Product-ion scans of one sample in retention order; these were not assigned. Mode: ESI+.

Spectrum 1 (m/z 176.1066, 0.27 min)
m/z;intensidade
70.0715;999
84.0868;61
86.0652;84
87.0492;105
98.0651;360
102.0464;46
110.1020;74
112.0802;74
113.0763;432
114.0584;52
116.0754;110
119.0253;79
130.0954;41
131.0224;50
159.0798;179
161.0336;52
165.9993;48
168.0113;44

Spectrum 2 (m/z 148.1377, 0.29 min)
m/z;intensidade
67.0612;40
68.9879;121
70.0721;39
74.0288;33
82.0176;50
84.0498;828
84.0864;999
85.0346;83
85.0915;113
86.9985;542
87.0527;37
96.9929;76
100.0303;89
100.1167;114
101.0124;38
102.0576;40
105.0090;402
110.0136;102
118.0409;115
119.0252;31
123.0176;210
125.0008;42
128.0237;201
131.0242;63
133.0401;44
146.0344;91
148.1374;735

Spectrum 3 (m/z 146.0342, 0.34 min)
m/z;intensidade
70.9877;57
84.0505;489
84.0860;999
84.9652;79
85.0950;201
86.9973;59
87.0490;66
88.9960;111
96.9931;59
100.1171;304
102.0961;199
107.0076;152
132.0221;51
133.0221;58

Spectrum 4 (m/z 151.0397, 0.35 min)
m/z;intensidade
66.0255;33
68.9888;298
82.0196;169
86.9984;999
87.9988;88
88.9960;75
96.9930;189
100.0294;176
105.0082;874
106.0088;60
107.0057;81
110.0135;203
118.0398;98
123.0185;312
124.9983;34
125.0158;62
128.0240;518
146.0340;202

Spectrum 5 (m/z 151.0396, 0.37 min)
m/z;intensidade
66.0251;33
68.9887;327
69.9898;45
70.9855;44
82.0200;179
86.9983;999
87.9992;99
88.9954;80
96.9932;204
97.9937;31
98.9914;33
100.0294;155
105.0082;964
106.0086;103
107.0061;106
110.0140;242
111.0148;34
118.0387;119
123.0185;414
124.0195;35
125.0154;39
128.0240;427
129.0249;59
146.0342;195

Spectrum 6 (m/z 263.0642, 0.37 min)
m/z;intensidade
98.9805;136
101.0138;115
113.0132;57
116.9919;61
119.0237;141
126.9777;70
129.0082;207
131.0238;146
143.0241;114
144.9879;157
145.0392;61
147.0178;227
149.0167;70
153.0114;76
154.9716;144
155.0242;172
161.0342;61
162.9981;429
164.0003;61
171.0180;103
172.9819;189
173.0344;256
182.9667;176
190.9929;527
191.9949;80
200.9775;290
218.9871;999
219.9873;82

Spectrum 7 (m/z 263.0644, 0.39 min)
m/z;intensidade
98.9817;256
101.0139;191
113.0125;147
116.9915;123
119.0240;252
126.9771;109
129.0087;309
131.0235;200
135.0022;112
143.0229;162
144.9874;183
145.0376;175
147.0180;430
149.0327;107
154.9713;188
155.0233;270
159.0194;107
161.0335;152
162.9982;558
171.0184;148
172.9834;252
173.0333;364
182.9664;159
190.9924;663
191.9929;113
200.9766;224
218.9872;999
219.9888;119

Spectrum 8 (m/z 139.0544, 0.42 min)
m/z;intensidade
66.0390;48
81.0511;85
82.0459;59
92.0298;56
93.0501;999
94.0431;52
94.0555;79
95.0661;207
96.0714;42
97.0443;39
105.0065;35
110.0399;283
111.0439;36
119.0390;261
120.0441;48
121.0442;452
137.0500;348
139.0559;122

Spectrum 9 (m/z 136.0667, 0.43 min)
m/z;intensidade
82.0445;54
91.0592;100
92.0295;225
93.0136;35
93.0507;100
94.0462;145
105.0489;33
107.0537;55
110.0395;359
119.0398;999
120.0407;87
121.0456;98
136.0662;474

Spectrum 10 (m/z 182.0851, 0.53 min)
m/z;intensidade
77.0444;41
91.0596;999
92.0629;72
95.0549;380
97.9737;73
103.0598;52
105.0498;100
107.0546;177
109.0695;76
113.0134;108
113.9682;57
118.0708;78
119.0539;571
120.0557;40
123.0487;477
124.0527;38
131.0244;255
133.0574;40
135.0977;37
136.0802;737
137.0827;37
138.9955;32
147.0491;74
148.0439;76
149.0339;216
154.0387;45
154.9908;57
173.0019;38

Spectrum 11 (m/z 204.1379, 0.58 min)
m/z;intensidade
70.0723;107
71.0564;218
84.0872;100
84.9656;92
86.1048;74
99.0471;113
102.9733;111
107.0564;72
117.0602;71
120.9837;252
130.0673;72
132.0504;71
133.0269;71
133.0546;73
134.0666;108
136.9801;173
138.9953;433
144.0489;84
146.9732;69
157.0063;272
158.1328;999
162.0590;245
164.9751;162
172.9999;239
174.9901;94
182.9848;633
200.9938;374
204.1368;489

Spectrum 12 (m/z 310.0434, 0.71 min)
m/z;intensidade
84.0884;50
98.9790;72
121.0329;61
130.0879;51
136.0803;37
137.0818;41
150.0586;97
162.0602;108
166.0523;38
181.1019;53
181.1365;40
194.0326;43
197.0456;40
201.9838;131
202.9878;53
218.0145;51
219.9956;686
220.9978;82
222.0314;54
236.0312;48
238.0041;999
239.0098;92
250.0206;38
254.0466;51
255.9786;47
256.0157;529
257.0201;42
265.1976;42

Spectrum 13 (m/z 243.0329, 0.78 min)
m/z;intensidade
106.0701;35
116.0543;102
133.0565;45
134.0647;281
144.0507;117
150.0608;40
151.0642;37
162.0598;999
163.0612;103
171.0017;47
172.0123;121
185.0472;50
188.0368;57
190.0200;112
199.0430;83
200.0047;51
207.0242;67
208.0333;211
218.0170;97
219.9961;43
225.0356;54
226.0433;198
236.0257;124
238.0058;45

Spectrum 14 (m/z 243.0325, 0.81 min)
m/z;intensidade
84.0876;36
116.0533;113
132.0500;49
133.0565;37
134.0644;221
144.0497;61
151.0636;43
162.0596;999
163.0629;101
172.0111;61
185.0454;39
188.0394;39
190.0213;141
199.0428;61
200.0063;41
207.0252;51
208.0337;289
218.0148;70
219.9931;36
226.0418;145
236.0261;99
238.0046;86

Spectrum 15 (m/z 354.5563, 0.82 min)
m/z;intensidade
84.0881;42
86.1044;51
110.0744;40
116.0534;51
131.0031;39
134.0630;86
136.0464;36
136.0772;39
149.0158;49
162.0595;999
163.0630;131
166.0975;40
185.0471;88
190.0362;62
194.0531;43
199.0437;360
200.0017;54
208.0478;799
209.0361;70
218.0173;46
219.9957;245
230.0490;49
236.0258;78
238.0063;293
243.0311;46
254.0403;137
256.0179;177
280.0178;59

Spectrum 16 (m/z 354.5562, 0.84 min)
m/z;intensidade
120.0835;45
121.0334;55
126.0593;39
126.0966;45
134.0632;109
149.0196;46
150.0570;41
162.0596;999
163.0643;71
172.0122;39
183.1195;44
185.0480;98
188.0397;44
190.0412;43
194.0501;67
199.0431;277
208.0477;608
218.0167;123
219.9954;200
226.0383;60
230.0450;68
236.0304;64
238.0057;227
243.0316;100
254.0372;190
256.0168;117
262.0079;49
280.0152;83

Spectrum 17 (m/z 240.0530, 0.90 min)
m/z;intensidade
91.0229;36
116.0557;31
127.0431;32
132.0478;131
136.0437;57
146.0659;30
146.0995;59
150.0593;999
151.0627;50
152.0402;42
162.0595;246
163.0627;40
174.0597;33
178.0551;74
180.0316;51

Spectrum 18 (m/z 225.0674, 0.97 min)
m/z;intensidade
84.0898;67
115.0583;52
116.0554;94
117.0591;56
130.0702;183
132.0856;322
134.0650;175
134.9464;50
143.0744;58
144.0502;185
152.9560;68
154.9427;50
158.9739;53
162.0580;999
163.0622;88
164.0381;88
174.9874;56
176.9796;61
178.0758;114
178.0893;109
184.9718;118

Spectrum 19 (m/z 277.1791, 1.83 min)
m/z;intensidade
82.0716;37
84.9658;51
100.0821;224
118.0898;153
130.0634;39
136.0793;107
170.9661;39
198.9331;140
203.9394;70
216.9456;248
234.9548;999
235.9538;72
236.9534;101
252.9661;257
253.9657;37

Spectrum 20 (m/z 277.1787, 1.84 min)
m/z;intensidade
70.0706;46
82.0706;79
84.9646;41
100.0815;348
101.0819;36
116.0761;48
118.0909;162
136.0789;91
152.9552;44
169.9329;36
198.9332;171
198.9639;48
216.9442;201
217.9454;43
234.9544;999
235.9541;113
236.9510;127
252.9114;33
252.9653;236
254.9605;50
257.9748;40

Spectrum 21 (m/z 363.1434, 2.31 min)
m/z;intensidade
86.0400;132
113.0748;55
144.0865;67
176.0724;68
233.0910;38
260.1074;275
261.1137;41
276.0977;65
278.1162;370
279.1208;41
297.0987;39
302.8955;47
304.0956;999
305.0979;142
318.9135;39
320.9068;43

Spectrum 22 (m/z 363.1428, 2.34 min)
m/z;intensidade
86.0396;95
111.0600;56
113.0780;61
140.0748;34
141.0672;32
144.0853;37
148.0420;61
150.0588;81
174.1004;39
176.0740;32
231.0784;39
232.1087;90
260.1042;265
276.1039;48
278.1156;436
279.1205;42
304.0955;999
305.0994;81
306.1035;33
338.9106;32

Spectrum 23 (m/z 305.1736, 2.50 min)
m/z;intensidade
82.0692;49
84.0874;91
86.1024;60
100.0810;999
101.0838;61
110.0752;52
126.0972;37
128.0762;50
130.0907;67
132.1077;67
137.1116;545
145.1039;46
146.0862;309
156.0707;55
169.1357;40
215.1445;58
220.1851;52
221.1672;286
239.0265;66
241.1587;41
245.8958;41
257.0388;41
259.1682;106
262.1909;72
263.9065;104
264.2100;367
266.1878;209
303.0163;68

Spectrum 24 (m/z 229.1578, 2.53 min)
m/z;intensidade
70.0722;282
72.0871;256
84.0864;89
86.1023;636
87.1052;55
95.0531;53
107.0545;57
110.0774;45
116.0750;999
118.9477;38
121.0696;49
123.0471;50
130.0737;36
130.0892;39
149.0634;140
163.0830;38
164.0781;44
166.0872;41
176.9799;37
185.0764;57
200.9494;51

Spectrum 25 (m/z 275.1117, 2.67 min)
m/z;intensidade
72.0854;82
84.0866;94
107.0535;96
110.0783;90
120.0843;113
129.0743;89
129.1092;62
144.0857;79
156.0847;124
162.0613;297
164.0737;79
169.0783;135
184.0789;141
196.1727;215
198.9363;229
202.0929;106
206.1237;68
215.0863;104
216.9422;210
220.1719;155
230.0571;65
234.9559;999
235.9537;119
238.1837;285
248.0681;84
252.9667;212
256.1935;439
275.1116;192

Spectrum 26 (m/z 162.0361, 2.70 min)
m/z;intensidade
89.0439;361
91.0593;33
105.0507;38
106.0703;51
107.0541;149
116.0540;999
117.0593;96
119.0242;50
133.0567;65
134.0641;326
143.0416;43
144.0488;639
145.0527;90
146.0659;40

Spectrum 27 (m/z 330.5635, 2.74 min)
m/z;intensidade
134.0648;38
144.0490;51
162.0593;999
163.0623;90
190.0538;37
192.0368;48
202.0212;80
208.0640;79
210.0471;70
220.0315;105
228.0580;52
236.0269;32
238.0417;139
246.0107;68
254.0363;72
256.0521;118
264.0208;172
282.0316;357
283.0344;34
300.0415;57

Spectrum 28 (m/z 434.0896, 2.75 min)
m/z;intensidade
162.0591;597
163.0626;66
190.0533;79
208.0639;175
230.0457;999
231.0494;56
246.0105;62
256.0523;36
264.0215;154
282.0315;315
283.0345;43
300.0414;52

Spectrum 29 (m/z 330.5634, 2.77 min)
m/z;intensidade
134.0637;35
144.0485;47
162.0591;999
163.0625;90
190.0530;40
192.0371;44
202.0211;85
208.0643;59
210.0473;84
220.0317;104
228.0579;53
236.0270;36
238.0421;139
246.0104;66
254.0366;61
256.0522;117
264.0208;173
282.0315;352
283.0338;35
300.0414;55

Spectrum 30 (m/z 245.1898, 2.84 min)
m/z;intensidade
84.0865;61
86.1020;223
102.0948;37
107.0540;33
116.0548;70
134.0650;71
144.0493;125
148.0442;36
155.1215;44
162.0590;999
163.0615;65
172.0119;30
174.0256;98
188.0405;34
190.0228;31
192.0367;129
202.0215;102
208.0336;51
210.0467;261
218.0173;36
220.0327;176
226.0385;42
228.0578;112
236.0265;113
238.0433;230

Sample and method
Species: Mus musculus
MS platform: impact
Preparation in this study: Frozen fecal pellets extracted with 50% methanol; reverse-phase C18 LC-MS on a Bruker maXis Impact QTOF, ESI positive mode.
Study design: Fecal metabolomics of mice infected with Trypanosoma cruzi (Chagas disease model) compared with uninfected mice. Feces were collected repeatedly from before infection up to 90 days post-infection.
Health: Chagas disease (infected)
Method: LC-MS C18 positive ESI, maXis Impact
Infection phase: post
Time: day 49 post-infection
Extract: 50% methanol
Material: feces
Latitude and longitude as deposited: 32.84 N, 117.26 W
Treatment: Trypanosoma cruzi infection (CL+Luc)
